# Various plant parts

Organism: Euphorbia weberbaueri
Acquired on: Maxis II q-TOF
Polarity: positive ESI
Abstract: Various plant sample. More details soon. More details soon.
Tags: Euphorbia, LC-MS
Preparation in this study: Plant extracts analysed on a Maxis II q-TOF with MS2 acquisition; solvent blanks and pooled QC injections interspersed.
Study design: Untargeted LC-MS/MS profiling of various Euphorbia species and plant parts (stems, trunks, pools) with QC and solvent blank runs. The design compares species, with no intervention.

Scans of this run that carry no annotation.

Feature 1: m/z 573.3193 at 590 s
207.174 3.3; 267.173 4.4; 295.167 10.8; 296.172 3.1; 313.179 17.3; 314.182 5.5; 335.159 13.0; 353.171 100.0; 354.173 22.2; 573.315 95.9

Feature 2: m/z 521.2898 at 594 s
147.081 10.7; 159.080 33.5; 191.108 10.6; 215.106 46.9; 227.106 15.0; 241.122 19.6; 269.189 17.6; 279.175 35.5; 297.184 100.0; 298.189 29.8

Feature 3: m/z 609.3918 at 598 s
133.064 26.4; 203.145 30.0; 225.124 10.0; 227.108 16.9; 239.178 11.1; 267.174 54.0; 277.157 17.2; 295.168 100.0; 296.172 15.7; 313.180 40.1

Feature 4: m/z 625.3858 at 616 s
88.073 7.3; 168.103 7.9; 263.122 7.4; 306.132 15.3; 308.149 100.0; 309.155 16.4; 326.162 13.5; 348.142 8.4; 421.255 7.4; 438.270 8.4

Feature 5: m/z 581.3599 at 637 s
102.089 7.3; 223.145 8.9; 313.186 5.5; 335.193 9.0; 353.174 6.2; 353.211 6.3; 409.272 16.1; 521.393 100.0; 522.397 39.8; 523.395 9.3

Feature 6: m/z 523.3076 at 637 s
149.097 11.5; 159.081 26.8; 209.133 14.7; 215.106 49.6; 227.106 16.3; 241.123 27.1; 279.173 54.4; 297.183 100.0; 298.183 16.0; 481.362 14.6

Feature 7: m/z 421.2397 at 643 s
88.076 21.1; 105.033 23.3; 239.142 100.0; 240.147 20.7; 243.174 22.5; 257.154 16.1; 263.178 16.2; 281.189 59.0; 299.201 77.4; 300.204 18.7

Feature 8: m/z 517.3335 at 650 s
107.049 39.0; 133.065 67.1; 139.111 66.8; 203.143 100.0; 204.146 17.1; 251.180 15.9; 269.188 25.4; 279.175 46.1; 297.183 63.7; 379.228 13.7

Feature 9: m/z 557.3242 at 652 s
157.061 12.0; 239.091 8.7; 239.144 11.1; 243.135 7.0; 281.192 7.7; 299.199 10.4; 337.176 100.0; 338.180 18.6; 355.189 4.3; 557.320 44.7

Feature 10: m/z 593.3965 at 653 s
145.097 18.7; 147.116 19.0; 199.145 20.0; 295.163 47.0; 297.181 29.5; 313.184 57.8; 315.188 26.9; 353.170 100.0; 515.263 19.5; 591.367 54.6

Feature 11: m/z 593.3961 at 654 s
133.064 30.6; 267.171 58.3; 277.157 31.1; 297.181 49.0; 313.185 42.5; 353.170 100.0; 515.271 42.2; 535.405 42.0; 591.328 46.4; 591.367 73.3

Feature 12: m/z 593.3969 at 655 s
133.065 19.2; 237.123 16.7; 279.170 16.6; 297.178 17.7; 313.181 29.6; 353.169 100.0; 371.183 23.4; 515.299 17.1; 535.414 18.4; 591.362 47.2

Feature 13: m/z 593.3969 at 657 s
267.169 26.0; 295.169 40.8; 311.161 23.8; 313.175 60.4; 335.158 34.2; 353.175 100.0; 354.179 27.1; 531.297 23.5; 535.403 35.8; 591.368 85.6

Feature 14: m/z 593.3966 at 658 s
207.116 31.2; 295.170 41.3; 296.174 27.2; 311.162 40.1; 313.179 100.0; 353.169 80.9; 354.171 36.5; 423.282 69.6; 531.305 31.4; 591.342 99.4

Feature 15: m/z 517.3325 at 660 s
107.049 25.5; 133.064 47.4; 139.111 52.0; 203.143 100.0; 204.146 15.0; 251.178 12.0; 269.189 23.4; 279.174 32.0; 297.185 42.3; 379.226 13.1

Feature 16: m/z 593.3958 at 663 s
171.083 18.9; 251.157 19.2; 279.173 30.0; 295.167 59.1; 296.166 22.4; 311.163 19.1; 313.181 100.0; 332.182 30.7; 423.282 24.4; 535.408 54.6

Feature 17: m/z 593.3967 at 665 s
139.078 12.9; 161.134 15.1; 229.121 18.7; 295.169 18.2; 313.183 100.0; 380.173 13.9; 381.190 16.7; 515.258 25.3; 515.294 14.2; 591.330 19.8

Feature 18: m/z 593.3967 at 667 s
83.051 21.6; 251.140 36.3; 267.181 27.8; 268.175 17.8; 271.137 17.8; 295.170 36.7; 313.178 100.0; 314.181 29.4; 515.261 21.2; 591.331 44.5

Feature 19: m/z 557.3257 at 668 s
157.062 13.6; 243.135 14.6; 295.167 2.4; 313.178 22.1; 337.176 100.0; 338.181 20.4; 339.188 2.6; 355.190 2.7; 557.319 46.3

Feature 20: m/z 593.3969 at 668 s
201.124 13.9; 251.143 17.8; 253.122 9.1; 257.158 9.5; 277.167 14.6; 293.151 10.3; 295.167 28.7; 313.180 100.0; 314.179 13.3; 591.346 13.4

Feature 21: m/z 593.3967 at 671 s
207.115 13.0; 211.109 10.6; 221.130 12.2; 279.175 12.4; 295.166 42.1; 313.177 100.0; 314.185 15.0; 353.173 23.9; 515.299 17.2; 591.359 15.0

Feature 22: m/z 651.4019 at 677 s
88.072 17.8; 89.057 10.4; 90.073 12.3; 283.173 50.2; 352.179 15.2; 353.171 48.1; 551.361 14.9; 581.379 87.7; 582.379 100.0; 583.389 13.0

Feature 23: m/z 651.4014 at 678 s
88.076 17.1; 89.078 13.2; 92.055 12.2; 283.174 67.6; 332.148 15.1; 353.168 54.4; 354.178 21.5; 551.370 14.1; 581.381 100.0; 582.371 68.9

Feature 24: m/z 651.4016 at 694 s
267.177 40.0; 283.185 18.0; 295.177 18.9; 332.142 35.2; 334.164 64.8; 352.180 39.3; 374.138 21.9; 576.427 20.4; 593.403 21.6; 651.396 100.0

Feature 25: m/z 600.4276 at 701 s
175.074 19.7; 225.127 15.0; 227.105 22.5; 235.205 21.2; 267.173 62.8; 277.158 23.2; 285.184 24.4; 295.168 100.0; 296.172 18.0; 313.178 82.5

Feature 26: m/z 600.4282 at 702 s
175.075 20.8; 225.127 17.7; 235.205 18.3; 267.174 55.0; 277.158 20.1; 285.183 20.8; 295.169 100.0; 296.171 19.5; 313.179 83.1; 314.181 17.1

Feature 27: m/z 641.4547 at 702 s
159.078 20.7; 241.103 25.6; 267.171 29.1; 295.167 67.9; 313.177 100.0; 314.179 91.6; 338.167 22.6; 510.303 24.2; 511.307 20.1; 641.456 22.3

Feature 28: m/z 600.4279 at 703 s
175.075 19.3; 225.128 15.9; 227.107 16.5; 231.103 14.5; 267.174 49.4; 277.158 17.4; 285.183 19.6; 295.168 100.0; 296.172 17.0; 313.179 75.6

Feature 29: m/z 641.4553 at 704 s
241.109 29.0; 267.178 36.7; 295.172 51.6; 313.181 87.1; 314.174 29.0; 395.178 40.7; 510.307 72.4; 566.367 41.3; 568.408 28.7; 641.452 100.0

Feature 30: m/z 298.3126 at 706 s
79.002 0.8; 83.043 1.1; 97.101 1.0; 150.087 0.9; 157.102 1.3; 197.128 0.8; 209.138 0.9; 215.100 0.9; 223.142 0.8; 298.310 100.0

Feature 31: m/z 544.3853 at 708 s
183.066 30.0; 185.081 100.0; 207.066 19.0; 225.076 82.9; 245.102 34.9; 281.138 68.6; 299.145 15.8; 355.210 44.6; 467.334 34.7; 482.379 14.5

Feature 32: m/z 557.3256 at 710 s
197.081 15.7; 243.134 6.4; 313.178 4.5; 319.163 3.5; 337.176 99.4; 338.180 24.2; 339.183 2.7; 355.186 2.8; 555.362 5.8; 557.321 100.0

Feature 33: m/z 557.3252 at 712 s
197.081 11.2; 243.135 7.9; 295.168 2.9; 313.175 8.1; 337.177 100.0; 338.180 27.4; 339.181 3.7; 355.183 2.8; 555.364 4.9; 557.321 96.3

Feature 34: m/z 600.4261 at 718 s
211.111 4.6; 225.128 4.9; 267.172 12.0; 277.158 5.3; 285.183 4.4; 295.169 26.1; 296.174 4.7; 313.180 100.0; 314.182 23.2; 600.426 11.9

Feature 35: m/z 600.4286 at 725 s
163.112 2.8; 207.116 3.3; 225.126 4.6; 267.173 5.6; 285.183 4.3; 295.170 12.5; 296.171 2.9; 313.179 100.0; 314.182 19.9; 315.185 3.0

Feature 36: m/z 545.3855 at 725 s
165.055 19.2; 183.065 100.0; 184.069 12.0; 243.085 75.9; 244.088 12.7; 281.136 14.9; 295.169 12.5; 313.181 28.1; 355.209 24.3; 545.380 14.0

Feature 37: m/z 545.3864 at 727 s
165.055 20.7; 183.065 100.0; 184.068 8.4; 201.077 12.1; 225.077 11.6; 243.086 79.1; 244.088 9.2; 281.136 10.3; 313.179 11.2; 355.212 19.7

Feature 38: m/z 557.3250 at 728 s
197.082 3.1; 239.088 2.5; 243.137 9.6; 319.167 4.9; 337.176 100.0; 338.181 21.4; 355.183 2.8; 497.370 2.3; 557.321 88.1

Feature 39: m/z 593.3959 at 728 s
133.062 26.0; 197.129 13.2; 203.142 39.1; 251.180 14.4; 269.190 24.2; 279.174 100.0; 280.174 22.8; 297.186 31.5; 313.179 12.2; 397.378 19.2

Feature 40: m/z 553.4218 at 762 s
204.137 29.3; 234.113 100.0; 252.123 49.3; 276.123 95.8; 277.126 17.3; 294.132 49.6; 350.195 82.8; 351.197 17.4; 364.248 14.2; 406.257 39.8

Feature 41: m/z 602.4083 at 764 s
211.113 5.6; 225.129 5.5; 253.122 5.6; 267.174 14.6; 277.160 5.2; 285.186 5.0; 295.169 35.5; 296.174 9.8; 313.179 100.0; 314.183 24.4

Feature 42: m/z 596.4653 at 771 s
109.099 27.4; 211.112 19.6; 254.131 23.3; 267.173 29.0; 277.169 26.5; 295.164 83.7; 313.178 100.0; 355.174 20.4; 413.259 20.2; 424.274 25.1

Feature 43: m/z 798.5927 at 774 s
113.132 21.6; 149.025 95.8; 150.027 7.3; 167.035 35.3; 168.037 3.1; 261.149 10.5; 279.159 26.5; 280.163 4.7; 391.285 100.0; 392.287 21.3

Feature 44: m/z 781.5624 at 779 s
391.281 93.2; 392.285 25.0; 393.288 2.8; 413.266 100.0; 414.268 26.9; 415.272 3.1

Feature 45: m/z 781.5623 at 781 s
391.281 97.1; 392.284 23.5; 393.288 4.2; 413.265 100.0; 414.268 28.7; 415.272 3.6

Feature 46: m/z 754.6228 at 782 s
113.132 8.5; 127.039 67.4; 128.043 4.8; 145.050 45.8; 239.164 14.7; 257.175 37.2; 258.177 5.8; 369.299 100.0; 370.302 26.5; 386.326 4.9

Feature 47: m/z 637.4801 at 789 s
289.193 20.2; 317.185 62.4; 335.196 100.0; 336.197 23.1; 363.263 48.8; 381.273 34.9; 423.283 87.1; 465.326 23.4; 577.452 25.3; 637.477 71.3

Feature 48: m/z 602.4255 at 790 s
253.120 21.0; 267.172 45.5; 277.157 21.6; 295.169 100.0; 296.172 29.7; 313.181 43.5; 339.173 22.1; 356.189 28.3; 357.185 84.4; 358.185 25.0

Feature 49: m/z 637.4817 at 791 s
317.185 64.1; 318.188 13.9; 335.195 100.0; 336.200 19.8; 363.261 16.9; 423.284 41.5; 447.320 18.8; 465.333 19.3; 577.455 34.5; 637.474 34.2

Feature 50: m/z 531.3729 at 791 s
88.075 36.7; 159.081 12.5; 267.176 12.0; 277.155 9.4; 277.163 12.0; 295.171 50.0; 297.183 16.2; 315.197 18.1; 473.320 8.6; 531.371 100.0

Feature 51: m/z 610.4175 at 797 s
173.057 8.8; 313.179 2.2; 353.172 100.0; 354.173 28.3; 355.177 4.9; 371.182 2.6; 610.412 33.9

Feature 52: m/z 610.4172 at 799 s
173.058 5.9; 313.175 2.8; 353.171 100.0; 354.175 25.3; 355.173 4.1; 610.411 34.1

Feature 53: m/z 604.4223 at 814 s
211.112 3.1; 225.127 3.8; 253.122 4.0; 267.174 11.5; 277.157 7.1; 285.184 4.5; 295.168 26.0; 296.172 6.8; 313.179 100.0; 314.182 25.3

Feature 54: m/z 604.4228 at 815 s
211.112 3.3; 225.127 4.2; 253.121 4.2; 267.174 11.1; 277.157 6.5; 285.185 4.4; 295.168 27.5; 296.171 6.2; 313.179 100.0; 314.183 23.8

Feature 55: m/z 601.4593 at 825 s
129.093 13.3; 173.137 22.1; 237.123 19.6; 238.132 18.3; 267.172 17.8; 295.171 39.7; 296.169 13.0; 297.190 12.8; 313.178 100.0; 314.183 13.8

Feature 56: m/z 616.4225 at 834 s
207.115 3.5; 225.128 3.7; 253.120 3.9; 267.174 8.3; 277.158 5.1; 295.167 19.5; 296.172 3.5; 313.179 100.0; 314.182 22.6; 355.190 5.7

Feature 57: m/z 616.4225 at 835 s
207.116 3.3; 253.120 4.8; 267.174 9.4; 277.157 4.0; 285.184 3.5; 295.169 18.2; 296.170 5.0; 313.179 100.0; 314.183 21.2; 315.186 3.8

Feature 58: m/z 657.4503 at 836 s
89.060 62.0; 255.211 51.3; 295.153 55.3; 322.174 51.8; 423.281 44.7; 424.292 77.0; 442.275 46.0; 578.445 56.6; 578.462 64.2; 638.488 100.0

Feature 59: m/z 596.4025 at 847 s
335.163 8.6; 336.165 4.1; 353.171 100.0; 354.174 24.4; 355.173 3.0; 596.397 45.0

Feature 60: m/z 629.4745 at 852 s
220.103 6.5; 266.105 15.2; 267.173 10.5; 295.117 13.0; 295.167 7.4; 296.166 7.3; 313.177 100.0; 314.182 17.8; 368.173 12.6; 369.187 10.2

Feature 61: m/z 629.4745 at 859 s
267.174 11.5; 277.102 6.8; 277.158 6.5; 295.119 27.4; 295.167 25.1; 296.173 7.8; 313.126 24.1; 313.179 100.0; 314.183 20.3; 369.186 11.5

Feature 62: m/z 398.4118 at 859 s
95.087 5.7; 109.101 3.0; 203.178 2.6; 338.340 2.8; 340.356 100.0; 341.363 10.3; 379.244 3.4; 379.355 13.3; 380.358 4.5; 381.376 3.8

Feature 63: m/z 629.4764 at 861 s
207.117 3.1; 225.129 4.7; 267.174 13.9; 277.160 4.3; 285.187 3.2; 295.116 9.2; 295.168 25.9; 296.171 5.0; 313.179 100.0; 314.182 16.9

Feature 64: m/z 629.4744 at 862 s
225.128 3.6; 253.121 5.6; 267.174 9.2; 277.155 4.1; 285.182 3.6; 295.117 6.6; 295.168 25.6; 296.172 5.9; 313.179 100.0; 314.181 21.6

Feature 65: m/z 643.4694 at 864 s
93.072 14.1; 139.114 15.6; 231.105 15.7; 237.131 15.7; 267.172 23.8; 277.155 20.0; 295.170 100.0; 313.176 72.5; 337.174 16.3; 355.187 26.3

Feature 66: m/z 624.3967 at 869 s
201.050 4.4; 307.163 5.2; 335.161 55.7; 336.165 11.5; 395.181 100.0; 396.184 18.3; 397.181 3.6; 563.368 10.7; 564.375 5.1; 624.390 51.5

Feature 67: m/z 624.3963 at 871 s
177.056 3.3; 335.159 43.2; 335.204 5.8; 336.163 16.6; 395.181 100.0; 395.232 3.7; 396.185 14.9; 397.190 6.1; 563.374 8.1; 624.396 46.9

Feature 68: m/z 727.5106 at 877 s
184.073 63.3; 235.091 29.9; 279.089 100.0; 297.095 90.1; 351.139 19.9; 409.217 41.4; 410.225 14.8; 521.343 13.2; 537.343 22.9; 727.508 73.7

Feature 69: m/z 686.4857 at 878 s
205.086 11.5; 251.092 100.0; 252.096 11.0; 269.103 46.6; 311.111 9.9; 325.165 76.1; 326.168 14.6; 381.224 13.0; 437.289 18.6; 497.308 15.0

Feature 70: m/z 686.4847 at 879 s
251.091 100.0; 252.094 17.6; 269.102 58.4; 311.114 12.6; 325.164 84.7; 326.167 14.7; 381.226 22.1; 385.182 13.7; 437.288 25.0; 497.307 22.6

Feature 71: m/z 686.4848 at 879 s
251.091 100.0; 252.096 15.4; 269.102 46.2; 308.148 13.4; 325.164 75.3; 326.167 12.4; 367.171 13.1; 381.226 20.9; 437.288 22.5; 497.310 22.6

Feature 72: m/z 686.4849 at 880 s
251.092 100.0; 252.094 11.5; 269.102 46.2; 308.148 13.6; 325.163 83.5; 326.167 12.8; 367.175 14.1; 381.227 23.0; 437.286 27.6; 497.307 24.4

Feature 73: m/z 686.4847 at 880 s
251.092 100.0; 252.094 13.5; 269.101 37.6; 308.148 14.3; 325.163 82.6; 326.167 15.6; 367.174 14.2; 381.225 28.5; 437.286 19.5; 497.309 25.6

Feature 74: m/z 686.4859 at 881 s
251.091 100.0; 269.101 36.7; 308.148 12.4; 311.111 13.8; 325.163 81.7; 326.166 15.7; 367.174 16.3; 381.225 28.3; 437.286 14.4; 497.308 20.2

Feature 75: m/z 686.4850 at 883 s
251.091 67.4; 269.101 44.5; 308.148 23.2; 309.153 10.4; 311.111 17.4; 325.164 100.0; 326.167 15.6; 367.174 12.2; 381.224 16.5; 497.308 20.4

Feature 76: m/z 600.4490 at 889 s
179.070 5.8; 197.081 5.7; 207.065 6.7; 225.076 100.0; 226.079 13.1; 281.137 14.9; 299.148 8.7; 337.200 3.9; 411.272 16.3; 467.334 7.3

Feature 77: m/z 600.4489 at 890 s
161.059 4.2; 179.070 6.8; 207.065 14.0; 225.076 100.0; 226.079 13.3; 281.138 29.2; 282.140 4.2; 299.148 25.2; 411.272 22.8; 412.275 6.1

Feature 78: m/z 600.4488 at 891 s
161.060 6.4; 179.071 6.9; 207.065 18.4; 225.076 100.0; 226.079 13.8; 281.137 38.1; 282.141 6.7; 299.149 31.7; 411.272 28.9; 412.275 8.6

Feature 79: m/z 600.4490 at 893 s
161.060 6.5; 179.070 7.2; 207.065 16.9; 225.076 100.0; 226.079 12.2; 243.086 6.3; 281.138 37.5; 299.148 30.8; 411.272 28.4; 412.274 6.9

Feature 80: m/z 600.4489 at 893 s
161.059 6.9; 179.070 6.4; 207.065 16.6; 225.076 100.0; 226.079 13.2; 281.138 39.2; 282.141 5.8; 299.148 37.1; 411.273 33.8; 412.277 8.5

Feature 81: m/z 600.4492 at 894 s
179.070 6.1; 207.065 16.0; 225.076 100.0; 226.079 12.4; 281.138 31.7; 282.141 6.0; 299.148 35.9; 300.152 6.1; 411.272 31.3; 412.276 6.9

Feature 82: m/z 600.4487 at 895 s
161.060 6.1; 179.070 7.4; 207.066 15.0; 225.076 100.0; 226.079 12.3; 281.138 19.1; 299.148 35.1; 300.150 5.4; 411.272 18.3; 412.278 4.6

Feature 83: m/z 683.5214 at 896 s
251.092 15.3; 269.101 9.3; 290.138 7.5; 306.133 7.1; 308.149 100.0; 309.150 17.1; 325.165 15.3; 364.211 19.8; 382.221 26.6; 494.345 21.8

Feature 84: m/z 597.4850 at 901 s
207.065 15.8; 225.076 95.2; 262.106 16.4; 264.123 100.0; 265.126 15.6; 281.137 25.0; 282.133 32.3; 299.148 20.0; 338.195 43.8; 411.272 27.4

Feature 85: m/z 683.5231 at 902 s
251.091 7.3; 306.133 7.9; 308.149 100.0; 309.152 19.8; 326.157 8.6; 364.211 29.6; 365.214 5.9; 382.221 16.5; 494.346 22.1; 495.346 7.6

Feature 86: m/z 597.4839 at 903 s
192.137 8.6; 225.076 40.6; 262.107 12.8; 264.123 100.0; 265.126 16.3; 281.138 13.2; 282.133 35.3; 299.148 9.6; 338.195 41.6; 411.272 11.6

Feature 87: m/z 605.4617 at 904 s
171.081 3.0; 225.076 4.3; 225.126 3.3; 267.174 5.0; 285.184 3.9; 295.169 15.5; 296.169 3.5; 313.179 100.0; 314.182 23.0; 603.441 4.3

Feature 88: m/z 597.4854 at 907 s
192.138 10.3; 225.076 8.7; 262.107 23.4; 264.123 100.0; 265.125 17.1; 280.118 13.2; 282.134 42.1; 336.179 9.8; 337.191 7.1; 338.195 29.7

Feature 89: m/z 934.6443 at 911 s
259.169 19.1; 471.236 27.4; 527.298 56.3; 637.299 41.3; 693.361 64.8; 694.363 28.1; 749.425 98.3; 750.426 41.9; 805.485 28.7; 934.639 100.0

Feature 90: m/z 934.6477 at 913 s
471.237 13.2; 527.299 27.1; 637.299 21.1; 693.362 35.1; 694.365 15.2; 731.415 10.4; 749.426 62.5; 750.428 25.2; 805.487 16.0; 934.643 100.0

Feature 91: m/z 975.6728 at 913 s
205.126 2.1; 458.185 0.5; 553.310 0.5; 775.408 1.3; 973.650 0.8; 975.667 100.0

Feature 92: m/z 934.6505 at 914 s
471.238 13.3; 527.301 38.9; 637.301 33.3; 693.365 68.8; 694.367 19.5; 731.414 12.1; 749.428 100.0; 750.430 36.7; 805.489 23.9; 934.643 53.1

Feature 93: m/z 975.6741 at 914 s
205.125 0.8; 219.171 0.6; 975.666 100.0

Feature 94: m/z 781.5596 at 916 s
346.164 47.9; 347.167 8.9; 364.175 46.4; 420.236 100.0; 421.242 21.6; 480.258 7.6; 532.361 16.7; 592.383 15.1; 704.509 9.6; 781.551 10.6

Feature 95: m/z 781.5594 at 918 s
346.165 46.9; 347.170 8.6; 364.174 44.6; 365.177 12.2; 420.237 100.0; 421.240 24.1; 532.359 18.4; 592.381 14.9; 704.504 9.3; 781.551 10.8

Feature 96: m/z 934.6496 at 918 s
471.236 23.8; 527.298 54.7; 637.299 34.0; 693.361 61.3; 694.365 25.1; 731.413 16.4; 749.425 88.0; 750.428 42.6; 805.488 28.6; 934.641 100.0

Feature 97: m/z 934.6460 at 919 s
471.235 26.0; 527.298 52.2; 581.239 17.5; 637.299 44.4; 693.362 64.2; 694.365 25.1; 749.423 100.0; 750.427 40.1; 805.488 24.6; 934.639 100.0

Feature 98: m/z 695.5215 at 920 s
302.136 8.1; 320.149 100.0; 321.151 18.9; 376.210 32.6; 377.213 7.7; 394.222 33.6; 395.226 9.9; 506.346 35.8; 507.350 10.3; 618.469 6.3

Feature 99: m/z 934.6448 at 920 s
471.235 22.4; 527.299 50.9; 528.303 17.4; 637.298 30.0; 693.363 55.3; 694.364 23.1; 749.423 89.5; 750.428 38.6; 805.487 27.7; 934.639 100.0

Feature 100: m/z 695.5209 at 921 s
302.138 7.0; 320.149 100.0; 321.152 18.8; 338.161 8.2; 376.210 30.2; 394.222 35.4; 395.224 9.9; 506.346 33.0; 507.347 11.0; 618.468 7.0
